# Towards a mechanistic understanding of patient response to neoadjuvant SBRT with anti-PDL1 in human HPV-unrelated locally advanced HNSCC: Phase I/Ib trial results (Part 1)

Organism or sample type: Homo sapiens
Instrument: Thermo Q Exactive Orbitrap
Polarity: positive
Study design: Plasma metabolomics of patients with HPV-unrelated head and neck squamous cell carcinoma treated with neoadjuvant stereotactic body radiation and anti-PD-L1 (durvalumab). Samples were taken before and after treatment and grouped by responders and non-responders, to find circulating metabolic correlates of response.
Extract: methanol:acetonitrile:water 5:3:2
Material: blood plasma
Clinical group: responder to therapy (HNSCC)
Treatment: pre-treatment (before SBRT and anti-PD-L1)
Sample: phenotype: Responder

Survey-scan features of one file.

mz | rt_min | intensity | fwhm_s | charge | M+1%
201.972 | 3.95 | 3.4e4 | 3 | - | -
178.084 | 3.95 | 1.4e5 | 10 | - | -
350.015 | 3.95 | 9.0e4 | 13 | - | -
147.113 | 3.95 | 7.8e4 | 13 | - | -
323.019 | 3.95 | 7.7e4 | 6 | - | -
224.128 | 3.95 | 6.5e4 | 6 | - | -
85.067 | 3.95 | 5.5e4 | 3 | - | -
153.066 | 3.95 | 5.3e4 | 2 | - | -
71.061 | 3.95 | 4.8e4 | 7 | - | -
332.206 | 3.95 | 4.8e4 | 5 | - | -
85.040 | 3.95 | 4.0e4 | 8 | - | -
196.997 | 3.95 | 3.8e4 | 8 | - | -
179.991 | 3.95 | 3.8e4 | 2 | - | -
127.972 | 3.96 | 4.1e4 | 9 | - | -
557.174 | 3.96 | 3.7e4 | 2 | - | -
340.020 | 3.96 | 8.6e4 | 14 | - | -
126.066 | 3.96 | 4.9e4 | 12 | - | -
94.066 | 3.96 | 4.7e4 | 9 | - | -
155.081 | 3.98 | 4.2e4 | 3 | - | -
171.959 | 3.98 | 1.1e5 | 10 | - | -
538.164 | 3.98 | 7.3e4 | 25 | - | -
211.513 | 3.98 | 4.4e4 | 3 | - | -
112.967 | 3.99 | 2.3e5 | 5 | - | -
194.027 | 3.99 | 2.1e5 | 4 | - | -
89.009 | 3.99 | 1.7e5 | 12 | - | -
98.014 | 3.99 | 1.6e5 | 10 | - | -
195.020 | 3.99 | 1.3e5 | 11 | - | -
171.076 | 3.99 | 9.6e4 | 17 | - | -
175.071 | 3.99 | 3.7e4 | 2 | - | -
309.986 | 3.99 | 3.4e4 | 3 | - | -
173.514 | 4.00 | 1.4e5 | 4 | - | -
466.009 | 4.00 | 4.0e4 | 6 | - | -
140.962 | 4.00 | 3.7e4 | 2 | - | -
523.093 | 4.00 | 1.1e5 | 7 | - | -
343.046 | 4.00 | 7.9e4 | 17 | - | -
612.183 | 4.00 | 4.7e4 | 5 | - | -
115.051 | 4.01 | 4.8e4 | 17 | - | -
131.022 | 4.01 | 4.3e4 | 2 | - | -
174.113 | 4.01 | 4.2e4 | 5 | - | -
156.077 | 4.01 | 3.8e4 | 5 | - | -
285.041 | 4.01 | 1.6e5 | 7 | - | -
323.981 | 4.01 | 1.5e5 | 9 | - | -
110.522 | 4.01 | 1.1e5 | 2 | - | -
464.084 | 4.01 | 1.0e5 | 9 | - | -
241.050 | 4.01 | 6.1e4 | 5 | - | -
200.128 | 4.01 | 6.1e4 | 6 | - | -
118.065 | 4.01 | 6.0e4 | 24 | - | -
297.243 | 4.01 | 5.0e4 | 9 | - | -
205.118 | 4.01 | 5.0e4 | 16 | - | -
169.997 | 4.01 | 4.6e4 | 8 | - | -
237.511 | 4.01 | 4.6e4 | 3 | - | -
116.082 | 4.01 | 4.6e4 | 5 | - | -
196.097 | 4.01 | 4.5e4 | 14 | - | -
264.180 | 4.01 | 4.5e4 | 3 | - | -
139.112 | 4.01 | 4.3e4 | 6 | - | -
326.937 | 4.01 | 4.2e4 | 10 | - | -
384.985 | 4.01 | 4.1e4 | 3 | - | -
335.019 | 4.01 | 4.1e4 | 4 | - | -
109.076 | 4.01 | 4.0e4 | 4 | - | -
289.007 | 4.01 | 4.0e4 | 3 | - | -
693.016 | 4.01 | 3.9e4 | 3 | - | -
355.025 | 4.01 | 3.7e4 | 3 | - | -
712.992 | 4.01 | 3.6e4 | 3 | - | -
115.087 | 4.01 | 3.4e4 | 3 | - | -
102.067 | 4.02 | 1.8e5 | 21 | - | -
244.014 | 4.02 | 8.1e4 | 9 | - | -
488.999 | 4.02 | 7.2e4 | 4 | - | -
476.952 | 4.02 | 4.8e4 | 8 | - | -
357.067 | 4.02 | 4.1e4 | 5 | - | -
155.082 | 4.02 | 3.9e4 | 2 | - | -
154.967 | 4.03 | 1.3e5 | 18 | - | -
95.086 | 4.03 | 3.4e4 | 3 | - | -
354.012 | 4.03 | 1.1e5 | 13 | - | -
611.185 | 4.03 | 9.1e4 | 15 | - | -
327.034 | 4.03 | 7.5e4 | 3 | - | -
352.015 | 4.03 | 7.2e4 | 15 | - | -
633.005 | 4.03 | 6.9e4 | 6 | - | -
83.082 | 4.03 | 6.5e4 | 4 | - | -
249.108 | 4.03 | 6.1e4 | 11 | - | -
153.066 | 4.03 | 5.7e4 | 6 | - | -
379.794 | 4.03 | 5.2e4 | 17 | - | -
325.977 | 4.03 | 4.9e4 | 5 | - | -
169.977 | 4.03 | 4.8e4 | 5 | - | -
310.022 | 4.03 | 4.2e4 | 8 | - | -
122.097 | 4.03 | 4.1e4 | 6 | - | -
110.072 | 4.03 | 3.8e4 | 5 | - | -
867.089 | 4.03 | 3.3e4 | 4 | - | -
256.263 | 4.03 | 3.2e4 | 2 | - | -
634.105 | 4.04 | 1.6e5 | 8 | - | -
300.024 | 4.04 | 9.1e4 | 9 | - | -
687.017 | 4.04 | 5.7e4 | 8 | - | -
195.526 | 4.04 | 2.3e5 | 10 | - | -
391.284 | 4.04 | 4.0e4 | 7 | - | -
227.200 | 4.04 | 3.9e4 | 2 | - | -
196.126 | 4.04 | 3.7e4 | 6 | - | -
153.033 | 4.04 | 3.6e4 | 4 | - | -
202.107 | 4.04 | 3.3e4 | 3 | - | -
179.991 | 4.04 | 3.2e4 | 2 | - | -
635.107 | 4.05 | 5.2e4 | 5 | - | -
299.062 | 4.05 | 5.1e4 | 5 | - | -
